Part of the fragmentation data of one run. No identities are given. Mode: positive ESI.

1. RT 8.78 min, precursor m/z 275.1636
peakList = [(98.064, 161), (105.078, 148), (120.089, 999), (126.051, 82), (130.079, 148), (132.091, 749), (133.095, 237), (144.077, 162), (146.074, 156), (148.090, 139), (156.079, 93), (175.141, 130), (176.139, 83), (186.105, 139), (193.116, 103), (201.157, 111), (203.133, 90), (213.122, 166), (229.153, 181), (231.131, 426), (241.118, 101), (275.160, 329)]

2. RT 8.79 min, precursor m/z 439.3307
peakList = [(116.079, 108), (126.066, 64), (183.165, 999), (184.168, 145), (197.145, 49), (211.162, 922), (212.165, 131), (229.175, 216), (245.207, 72), (324.256, 119), (326.237, 173), (439.327, 59)]

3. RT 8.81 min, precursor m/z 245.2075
peakList = [(95.067, 130), (98.074, 110), (100.050, 121), (105.082, 119), (116.078, 147), (122.103, 231), (125.085, 91), (134.109, 84), (144.091, 113), (151.132, 416), (152.134, 162), (154.041, 120), (155.100, 120), (160.084, 106), (174.106, 92), (181.120, 192), (182.115, 106), (197.145, 999), (198.143, 129), (201.159, 85), (202.100, 138), (243.154, 107)]

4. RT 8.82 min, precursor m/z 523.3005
peakList = [(116.080, 153), (120.092, 154), (121.093, 40), (136.088, 383), (137.092, 61), (155.095, 71), (188.088, 43), (197.144, 83), (217.152, 357), (233.149, 286), (234.149, 74), (245.150, 185), (261.146, 999), (262.149, 246), (263.159, 167), (281.134, 46), (360.232, 84), (408.225, 105), (523.302, 67)]

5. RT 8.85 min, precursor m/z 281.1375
peakList = [(105.076, 64), (116.078, 55), (119.057, 60), (120.090, 999), (123.056, 60), (124.061, 92), (136.083, 93), (137.092, 79), (138.118, 68), (144.093, 79), (160.113, 57), (176.133, 82), (177.138, 58), (184.071, 66), (186.056, 72), (194.138, 65), (204.153, 64), (205.114, 70), (235.125, 114), (236.055, 58), (240.155, 58), (263.116, 61)]

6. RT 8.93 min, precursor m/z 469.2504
peakList = [(116.075, 176), (129.113, 153), (137.035, 649), (141.113, 141), (146.074, 256), (159.106, 218), (188.086, 595), (189.092, 206), (197.146, 485), (205.110, 107), (211.124, 118), (215.155, 121), (220.116, 999), (225.146, 348), (227.150, 171), (237.139, 113), (243.156, 150), (287.210, 123), (292.156, 120), (316.193, 219), (333.221, 295), (423.229, 204)]

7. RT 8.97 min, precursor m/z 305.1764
peakList = [(112.085, 999), (113.087, 58), (120.089, 93), (134.111, 65), (144.091, 76), (146.110, 58), (162.106, 162), (163.108, 45), (208.113, 435), (209.117, 53), (213.155, 43), (259.168, 136), (305.175, 162)]

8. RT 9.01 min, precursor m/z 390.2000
peakList = [(116.081, 699), (117.086, 120), (120.091, 269), (125.084, 173), (127.100, 96), (132.092, 312), (136.086, 999), (152.113, 127), (175.076, 84), (179.106, 81), (181.113, 85), (188.084, 83), (200.115, 109), (201.159, 124), (202.110, 98), (219.129, 164), (229.156, 126), (245.118, 112), (247.127, 623), (263.158, 115), (290.097, 98), (291.194, 82)]

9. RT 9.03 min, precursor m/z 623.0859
peakList = [(269.962, 46), (289.968, 70), (290.953, 53), (291.966, 37), (331.982, 118), (351.991, 83), (353.987, 47), (373.996, 41), (394.004, 180), (414.013, 108), (416.009, 132), (456.028, 153), (458.025, 70), (476.036, 202), (478.031, 333), (540.052, 814), (541.055, 95), (558.065, 257), (559.066, 51), (623.086, 999)]

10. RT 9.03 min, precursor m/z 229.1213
peakList = [(98.067, 60), (105.079, 42), (111.099, 43), (114.067, 52), (115.065, 51), (125.082, 380), (143.095, 45), (155.010, 83), (164.116, 49), (176.123, 50), (180.095, 71), (181.111, 999), (182.114, 131), (183.045, 51), (183.117, 49), (184.108, 48), (189.082, 45), (197.042, 45), (212.025, 47), (214.074, 61), (227.129, 47), (227.153, 49)]

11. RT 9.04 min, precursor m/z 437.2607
peakList = [(105.043, 268), (116.080, 135), (120.089, 263), (167.135, 99), (175.122, 82), (188.089, 111), (188.123, 618), (189.127, 134), (190.106, 91), (197.147, 114), (213.141, 999), (214.147, 74), (219.129, 230), (261.146, 224), (264.176, 90), (272.148, 66), (279.129, 66), (280.126, 81), (303.127, 70), (308.120, 74), (421.233, 79), (435.244, 87)]

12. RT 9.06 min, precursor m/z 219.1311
peakList = [(103.072, 87), (113.045, 75), (115.069, 119), (117.079, 55), (120.090, 999), (121.094, 65), (128.063, 59), (129.068, 111), (146.111, 235), (148.058, 51), (154.098, 171), (160.099, 52), (164.081, 75), (175.111, 60), (178.069, 68), (179.122, 64), (182.087, 89), (188.161, 60), (199.046, 52), (219.134, 76)]

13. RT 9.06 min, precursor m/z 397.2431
peakList = [(116.080, 999), (117.083, 93), (120.089, 161), (125.081, 77), (127.050, 81), (130.081, 64), (136.088, 78), (138.042, 66), (145.072, 69), (150.095, 76), (158.104, 68), (169.076, 87), (183.170, 123), (187.127, 105), (189.096, 101), (232.112, 73), (235.131, 87), (254.174, 64), (269.175, 64), (272.137, 73), (334.086, 70), (351.228, 94)]

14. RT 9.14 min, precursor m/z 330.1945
peakList = [(105.043, 154), (106.058, 491), (113.083, 167), (118.100, 125), (129.077, 132), (135.079, 126), (142.080, 88), (147.085, 85), (149.073, 359), (152.082, 85), (152.121, 109), (167.097, 90), (170.076, 109), (182.166, 107), (183.130, 157), (185.086, 95), (197.146, 999), (198.149, 204), (243.118, 148), (283.231, 103), (303.153, 207), (312.184, 115)]

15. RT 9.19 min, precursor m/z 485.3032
peakList = [(129.076, 150), (132.112, 126), (197.146, 999), (198.149, 86), (211.162, 45), (243.155, 386), (245.149, 119)]

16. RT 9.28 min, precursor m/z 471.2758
peakList = [(102.062, 130), (116.080, 483), (120.091, 431), (129.078, 140), (130.061, 160), (148.073, 524), (181.112, 253), (182.118, 129), (183.131, 105), (197.146, 999), (198.152, 134), (209.115, 127), (211.127, 107), (211.165, 116), (213.142, 780), (214.146, 143), (225.139, 149), (231.130, 285), (243.154, 108), (247.149, 545), (296.223, 145), (324.220, 121)]

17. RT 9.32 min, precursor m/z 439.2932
peakList = [(116.081, 999), (162.045, 45), (183.128, 549), (184.133, 93), (197.141, 120), (211.124, 51), (229.175, 239)]

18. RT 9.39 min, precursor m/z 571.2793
peakList = [(196.113, 266), (293.172, 999), (294.179, 181)]

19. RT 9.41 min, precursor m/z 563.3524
peakList = [(196.111, 164), (293.173, 999), (294.174, 125)]

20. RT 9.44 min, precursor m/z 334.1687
peakList = [(102.977, 82), (104.068, 63), (110.109, 69), (119.091, 65), (120.091, 999), (121.097, 97), (125.113, 63), (139.064, 65), (149.072, 70), (159.129, 72), (166.104, 71), (172.085, 71), (186.110, 92), (188.089, 122), (188.111, 91), (219.165, 72), (231.132, 209), (232.114, 67), (251.098, 65), (259.125, 69), (285.131, 69), (287.156, 75)]

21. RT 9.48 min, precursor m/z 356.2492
peakList = [(129.077, 238), (132.112, 71), (133.114, 44), (141.113, 115), (142.114, 47), (152.127, 43), (158.100, 43), (169.112, 106), (169.149, 80), (197.146, 999), (198.153, 88), (211.125, 182), (245.214, 56)]

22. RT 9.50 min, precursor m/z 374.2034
peakList = [(105.042, 81), (116.078, 99), (120.088, 120), (129.115, 82), (132.113, 250), (152.117, 95), (159.102, 118), (163.145, 68), (173.789, 60), (197.147, 999), (198.131, 113), (202.106, 70), (213.133, 56), (215.150, 62), (226.129, 87), (231.130, 61), (233.178, 61), (242.149, 59), (328.208, 71), (332.169, 65), (358.218, 59), (370.154, 70)]

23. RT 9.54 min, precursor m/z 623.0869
peakList = [(269.961, 57), (287.973, 57), (289.970, 82), (290.952, 47), (291.965, 54), (311.973, 47), (329.987, 47), (331.981, 138), (351.992, 68), (374.003, 50), (394.004, 274), (395.998, 58), (414.012, 153), (416.009, 159), (456.026, 204), (458.022, 58), (476.034, 224), (478.032, 358), (540.053, 983), (541.054, 114), (558.065, 346), (623.085, 999)]

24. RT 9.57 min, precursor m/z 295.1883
peakList = [(103.064, 36), (139.027, 39), (140.076, 58), (146.072, 32), (154.092, 33), (157.061, 34), (164.089, 30), (166.110, 41), (173.113, 47), (181.067, 48), (182.093, 683), (183.100, 77), (196.112, 290), (204.048, 33), (236.114, 62), (248.178, 32), (249.177, 81), (277.177, 52), (278.058, 34), (280.157, 55), (293.203, 43), (295.186, 999)]

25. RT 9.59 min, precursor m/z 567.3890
peakList = [(182.095, 84), (196.112, 116), (263.162, 93), (295.188, 999), (296.191, 141), (360.224, 102)]

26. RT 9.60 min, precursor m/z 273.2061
peakList = [(106.098, 219), (109.076, 99), (114.100, 293), (128.118, 999), (129.074, 122), (143.094, 114), (146.043, 103), (157.122, 106), (158.987, 106), (181.111, 90), (200.104, 131), (212.200, 131), (212.253, 92), (215.134, 90), (222.120, 100), (226.126, 108), (230.270, 198), (254.156, 102), (254.275, 231), (256.289, 612), (257.296, 181), (264.081, 114)]

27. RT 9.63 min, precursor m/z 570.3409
peakList = [(120.094, 44), (126.068, 47), (195.130, 44), (225.146, 76), (263.163, 897), (264.167, 142), (265.213, 45), (295.187, 85), (308.188, 88), (360.224, 999), (361.227, 248)]

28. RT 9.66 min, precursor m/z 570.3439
peakList = [(111.097, 41), (183.125, 49), (196.108, 91), (197.112, 45), (209.141, 40), (213.143, 46), (225.145, 64), (245.144, 50), (263.160, 677), (264.164, 95), (279.154, 44), (295.148, 40), (295.189, 999), (296.194, 234), (308.192, 51), (360.222, 843), (361.223, 200), (570.343, 81)]

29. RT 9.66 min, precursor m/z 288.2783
peakList = [(103.084, 88), (105.079, 73), (109.115, 84), (110.030, 62), (111.065, 57), (130.078, 62), (135.102, 58), (141.122, 71), (142.132, 70), (155.129, 64), (195.165, 58), (201.156, 60), (210.049, 74), (219.078, 67), (226.176, 56), (228.253, 999), (229.252, 139), (235.185, 88), (235.222, 63), (240.138, 103), (242.271, 70), (273.118, 86)]

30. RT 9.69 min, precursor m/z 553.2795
peakList = [(120.049, 42), (120.092, 656), (130.098, 48), (156.118, 54), (166.075, 64), (166.101, 999), (167.102, 204), (182.061, 47), (188.090, 46), (231.133, 883), (232.111, 52), (232.140, 99), (259.131, 124), (265.152, 47), (277.141, 546), (278.143, 133), (279.149, 81), (280.145, 51), (283.974, 84), (295.155, 43), (295.186, 51), (551.337, 60)]

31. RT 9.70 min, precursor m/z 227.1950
peakList = [(96.090, 78), (98.107, 148), (104.998, 76), (108.054, 93), (112.121, 67), (114.099, 495), (124.084, 73), (130.035, 65), (140.038, 75), (149.148, 63), (154.095, 87), (154.172, 409), (158.042, 354), (170.119, 131), (182.168, 307), (183.168, 82), (186.073, 63), (209.138, 101), (212.056, 999), (212.101, 81), (213.058, 87), (227.192, 106)]

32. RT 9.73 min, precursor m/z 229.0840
peakList = [(108.054, 237), (109.059, 44), (114.098, 64), (119.065, 47), (125.082, 71), (129.077, 52), (150.966, 47), (154.167, 46), (158.040, 479), (159.047, 55), (160.039, 63), (160.110, 45), (166.180, 53), (167.164, 43), (171.132, 47), (181.105, 43), (185.058, 49), (186.066, 62), (212.057, 999), (213.060, 174), (214.059, 83), (229.086, 172)]

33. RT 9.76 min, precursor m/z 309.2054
peakList = [(98.069, 48), (100.082, 40), (102.061, 63), (120.089, 67), (132.094, 41), (135.054, 57), (148.082, 45), (152.078, 42), (154.097, 60), (158.028, 52), (159.031, 46), (162.027, 52), (187.110, 42), (195.126, 59), (196.114, 999), (197.112, 218), (198.085, 41), (209.076, 44), (210.145, 49), (219.146, 49), (227.102, 48), (309.208, 519)]

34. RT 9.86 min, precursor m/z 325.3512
peakList = [(98.067, 60), (109.111, 73), (112.064, 62), (117.080, 53), (118.074, 63), (119.065, 68), (121.116, 55), (131.067, 60), (137.082, 54), (159.096, 67), (166.098, 62), (178.999, 54), (179.135, 70), (204.082, 73), (209.184, 67), (219.078, 67), (242.105, 76), (255.121, 82), (266.272, 62), (308.325, 999), (309.325, 271), (325.348, 180)]

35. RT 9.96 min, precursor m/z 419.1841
peakList = [(116.078, 83), (120.096, 71), (130.099, 245), (131.095, 70), (137.035, 999), (147.126, 440), (164.168, 69), (180.086, 96), (220.116, 622), (221.123, 115), (224.142, 86), (247.085, 86), (259.217, 79), (261.104, 72), (283.155, 752), (284.150, 135), (321.175, 72), (333.176, 75), (335.250, 89), (348.094, 76), (372.146, 69), (377.890, 108)]

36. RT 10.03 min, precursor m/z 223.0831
peakList = [(97.074, 181), (103.064, 233), (120.087, 540), (129.077, 143), (132.090, 242), (137.023, 170), (144.062, 141), (155.035, 187), (166.103, 206), (167.098, 191), (179.136, 181), (191.016, 318), (192.017, 276), (193.003, 189), (196.990, 271), (207.021, 179), (207.050, 999), (208.052, 154), (209.032, 349), (210.035, 179)]

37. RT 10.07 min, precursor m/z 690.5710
peakList = [(107.097, 63), (120.092, 59), (123.127, 142), (139.061, 65), (170.112, 66), (180.056, 68), (236.155, 68), (237.244, 174), (238.254, 61), (280.290, 140), (282.298, 78), (294.213, 74), (346.112, 64), (363.111, 72), (366.174, 114), (387.110, 74), (433.275, 62), (445.742, 59), (547.522, 99), (549.536, 999), (550.544, 476), (627.263, 63)]

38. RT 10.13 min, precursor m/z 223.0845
peakList = [(109.083, 202), (110.954, 207), (118.976, 221), (122.959, 230), (130.079, 190), (133.092, 226), (139.099, 358), (161.151, 209), (164.073, 204), (165.079, 488), (176.120, 295), (178.160, 230), (180.108, 175), (181.147, 233), (183.090, 303), (192.012, 175), (195.167, 185), (207.017, 183), (207.049, 937), (208.046, 329), (209.030, 999), (211.024, 415)]

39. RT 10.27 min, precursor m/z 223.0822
peakList = [(107.091, 76), (109.108, 74), (113.082, 91), (160.970, 90), (162.984, 71), (169.056, 92), (178.974, 88), (179.141, 91), (190.053, 72), (191.018, 857), (192.021, 167), (193.020, 108), (195.009, 81), (197.029, 76), (197.993, 70), (198.046, 77), (206.956, 78), (207.050, 929), (208.046, 148), (209.031, 999), (210.031, 336), (221.186, 89)]

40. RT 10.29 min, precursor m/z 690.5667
peakList = [(121.112, 44), (125.151, 51), (139.090, 43), (151.162, 65), (156.037, 43), (184.087, 77), (216.133, 47), (229.140, 56), (237.242, 96), (239.258, 70), (280.289, 50), (282.303, 64), (311.276, 70), (327.086, 51), (343.190, 109), (402.207, 57), (411.252, 43), (547.522, 95), (548.530, 51), (549.535, 999), (550.540, 300), (551.547, 125)]

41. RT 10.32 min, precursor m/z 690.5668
peakList = [(97.074, 47), (125.106, 48), (135.059, 47), (135.128, 94), (164.946, 56), (177.177, 45), (237.253, 71), (239.258, 68), (240.268, 68), (280.291, 51), (305.209, 53), (311.281, 49), (313.297, 94), (321.815, 48), (392.212, 48), (484.186, 48), (537.226, 46), (547.520, 198), (548.525, 63), (549.537, 999), (550.545, 388), (551.539, 106)]

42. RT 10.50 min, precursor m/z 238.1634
peakList = [(121.103, 84), (123.053, 61), (136.124, 206), (148.088, 191), (162.105, 47), (178.139, 999), (179.139, 135), (220.028, 60), (238.166, 191)]

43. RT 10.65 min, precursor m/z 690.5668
peakList = [(237.239, 40), (280.292, 107), (281.304, 45), (313.294, 54), (437.226, 57), (547.521, 101), (548.531, 98), (549.539, 999), (550.544, 324), (551.538, 111)]

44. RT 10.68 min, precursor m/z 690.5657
peakList = [(95.096, 53), (109.112, 67), (121.112, 54), (123.129, 64), (237.241, 114), (239.260, 84), (280.291, 72), (547.519, 117), (548.521, 44), (549.534, 999), (550.539, 533), (551.532, 71)]

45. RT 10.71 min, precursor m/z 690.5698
peakList = [(95.094, 130), (109.108, 48), (115.058, 40), (121.113, 76), (135.131, 65), (219.233, 62), (221.241, 47), (237.250, 140), (238.244, 51), (239.259, 119), (280.282, 72), (311.285, 49), (323.185, 42), (437.226, 60), (547.519, 144), (548.503, 60), (549.542, 999), (550.541, 424), (551.538, 97)]

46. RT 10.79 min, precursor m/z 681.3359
peakList = [(123.054, 33), (125.068, 75), (137.148, 31), (167.102, 32), (191.087, 31), (263.160, 37), (287.188, 31), (289.179, 34), (337.140, 37), (353.258, 49), (359.151, 32), (362.222, 35), (367.229, 33), (538.536, 68), (591.339, 169), (592.320, 54), (622.074, 43), (635.336, 55), (677.519, 49), (678.498, 60), (679.532, 121), (681.333, 999)]

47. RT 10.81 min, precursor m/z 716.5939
peakList = [(120.970, 69), (135.127, 79), (136.091, 66), (137.142, 83), (151.163, 87), (155.019, 73), (164.024, 77), (173.001, 84), (212.992, 68), (253.062, 72), (267.216, 80), (306.104, 67), (333.140, 71), (339.319, 89), (437.228, 108), (446.198, 72), (449.206, 71), (575.548, 999), (576.565, 199), (577.561, 204), (671.510, 87), (713.373, 76)]

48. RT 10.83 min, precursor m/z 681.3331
peakList = [(95.096, 51), (167.134, 46), (268.119, 44), (291.107, 47), (311.164, 49), (337.257, 44), (351.245, 62), (369.269, 45), (383.231, 45), (410.099, 53), (433.144, 46), (537.538, 74), (538.551, 93), (569.643, 57), (589.311, 50), (591.335, 236), (592.335, 62), (622.085, 77), (635.325, 81), (678.508, 81), (679.521, 56), (681.328, 999)]

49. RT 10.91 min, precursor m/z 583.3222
peakList = [(124.095, 58), (181.108, 60), (223.101, 118), (226.192, 61), (229.169, 59), (237.020, 65), (252.076, 62), (270.336, 65), (281.133, 67), (293.130, 60), (293.193, 64), (303.357, 72), (307.151, 74), (340.230, 57), (358.342, 57), (366.225, 66), (390.111, 86), (423.239, 65), (473.357, 83), (537.312, 128), (581.259, 60), (583.325, 999)]

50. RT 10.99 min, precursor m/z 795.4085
peakList = [(141.007, 44), (164.933, 51), (171.044, 55), (184.087, 56), (226.079, 76), (227.154, 45), (237.156, 49), (257.008, 53), (277.166, 45), (283.201, 45), (304.140, 51), (314.138, 56), (343.175, 51), (422.132, 47), (511.950, 45), (537.862, 45), (705.397, 103), (706.395, 75), (706.451, 46), (749.407, 82), (750.386, 54), (795.410, 999)]

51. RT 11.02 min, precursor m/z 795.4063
peakList = [(136.064, 47), (147.084, 38), (164.937, 57), (173.100, 50), (180.916, 42), (245.122, 41), (250.132, 40), (253.141, 42), (267.091, 42), (276.195, 51), (400.218, 41), (407.307, 36), (411.372, 36), (461.314, 54), (465.342, 41), (514.147, 39), (587.416, 38), (705.407, 53), (706.432, 58), (735.536, 53), (749.398, 43), (795.417, 999)]

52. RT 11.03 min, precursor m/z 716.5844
peakList = [(95.094, 129), (128.125, 65), (139.085, 61), (203.062, 54), (221.174, 88), (237.240, 127), (262.275, 68), (275.194, 68), (280.304, 70), (326.121, 77), (340.326, 94), (346.112, 76), (353.272, 55), (357.102, 56), (401.226, 58), (550.532, 70), (575.560, 999), (576.566, 455), (577.572, 295), (578.581, 66), (655.276, 55), (713.557, 58)]

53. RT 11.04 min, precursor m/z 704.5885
peakList = [(96.098, 74), (97.113, 65), (137.141, 55), (149.145, 62), (173.111, 70), (209.135, 82), (215.011, 82), (223.078, 74), (233.241, 104), (239.261, 146), (272.131, 68), (294.294, 69), (409.340, 60), (411.294, 55), (460.301, 66), (474.045, 56), (506.211, 59), (549.523, 73), (561.545, 95), (563.551, 999), (564.552, 339), (565.554, 60)]

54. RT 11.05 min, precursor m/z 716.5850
peakList = [(95.092, 103), (123.057, 56), (164.026, 94), (166.182, 55), (177.179, 118), (221.172, 59), (237.244, 58), (280.283, 88), (311.289, 88), (369.277, 65), (370.101, 56), (376.347, 78), (388.221, 62), (403.103, 58), (411.200, 59), (419.170, 56), (550.531, 84), (575.554, 999), (576.560, 622), (577.572, 395), (578.579, 125), (579.586, 55)]

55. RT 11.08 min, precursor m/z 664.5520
peakList = [(97.105, 68), (119.131, 75), (136.072, 111), (164.961, 69), (195.080, 104), (209.096, 115), (225.236, 98), (242.303, 75), (282.300, 75), (301.128, 116), (319.251, 84), (320.975, 75), (325.389, 70), (337.159, 69), (351.259, 168), (385.171, 78), (521.503, 172), (523.519, 999), (523.715, 68), (524.523, 429), (525.525, 79), (622.083, 122)]

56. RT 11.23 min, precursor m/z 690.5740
peakList = [(121.112, 77), (219.230, 51), (237.241, 101), (239.259, 57), (280.288, 83), (311.286, 73), (547.522, 97), (549.535, 999), (550.537, 427), (551.536, 73)]

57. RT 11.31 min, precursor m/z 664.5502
peakList = [(211.223, 101), (313.294, 110), (365.181, 55), (521.508, 48), (523.516, 999), (524.523, 408), (525.528, 105)]

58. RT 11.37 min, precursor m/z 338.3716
peakList = [(109.100, 77), (120.089, 70), (121.114, 74), (135.129, 53), (136.065, 52), (142.119, 50), (144.061, 65), (149.146, 54), (167.103, 58), (176.151, 56), (182.108, 50), (186.091, 60), (191.186, 64), (209.221, 62), (212.114, 50), (249.016, 59), (250.248, 61), (268.104, 55), (281.136, 56), (291.223, 52), (321.213, 55), (338.370, 999)]

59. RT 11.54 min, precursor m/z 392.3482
peakList = [(121.060, 33), (143.069, 34), (149.034, 68), (150.098, 34), (151.065, 34), (196.104, 48), (197.165, 34), (204.202, 37), (209.142, 49), (221.087, 38), (230.780, 41), (235.112, 46), (286.280, 37), (296.175, 39), (297.172, 34), (311.271, 48), (332.286, 66), (347.245, 37), (374.329, 34), (390.257, 74), (390.335, 80), (392.349, 999)]

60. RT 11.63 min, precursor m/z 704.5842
peakList = [(95.090, 53), (97.110, 66), (135.114, 56), (137.142, 52), (138.150, 53), (191.199, 50), (221.238, 57), (224.085, 62), (239.264, 50), (265.099, 50), (294.308, 89), (314.307, 63), (343.024, 57), (360.361, 66), (392.353, 51), (405.328, 54), (406.365, 57), (410.316, 67), (561.548, 62), (563.562, 999), (564.554, 479), (565.573, 128)]

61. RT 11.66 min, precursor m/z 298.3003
peakList = [(95.094, 239), (97.070, 93), (97.109, 88), (107.091, 233), (109.109, 252), (111.088, 76), (121.114, 195), (135.128, 278), (165.030, 67), (193.109, 66), (211.227, 87), (219.231, 66), (225.061, 102), (237.239, 71), (266.052, 74), (267.026, 129), (280.291, 999), (281.076, 131), (281.277, 412), (282.273, 91), (283.055, 91), (283.293, 140)]

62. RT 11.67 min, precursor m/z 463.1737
peakList = [(107.058, 74), (115.081, 91), (149.055, 90), (167.068, 230), (173.095, 98), (175.092, 85), (209.145, 421), (211.051, 110), (223.080, 581), (225.064, 836), (226.064, 205), (226.177, 162), (227.045, 237), (228.040, 120), (281.088, 131), (285.033, 191), (287.034, 88), (299.089, 999), (300.091, 191), (301.082, 193), (418.223, 86), (419.222, 75)]

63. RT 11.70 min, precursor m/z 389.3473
peakList = [(114.067, 31), (120.921, 49), (140.121, 36), (153.067, 31), (165.082, 28), (192.112, 36), (209.142, 29), (211.149, 32), (221.091, 37), (225.065, 73), (226.093, 28), (231.072, 27), (247.153, 29), (247.196, 28), (256.277, 32), (286.278, 27), (301.138, 28), (353.310, 28), (370.113, 41), (370.333, 27), (374.329, 32), (389.350, 999)]

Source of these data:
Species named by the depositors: Colostethus panamansis
Instrument: maXis
Study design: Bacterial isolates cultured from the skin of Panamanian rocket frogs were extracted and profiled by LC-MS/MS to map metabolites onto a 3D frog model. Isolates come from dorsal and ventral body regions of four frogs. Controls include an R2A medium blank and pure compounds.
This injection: medium: R2A broth; setting: dorsal skin; extract: ethyl acetate
Study: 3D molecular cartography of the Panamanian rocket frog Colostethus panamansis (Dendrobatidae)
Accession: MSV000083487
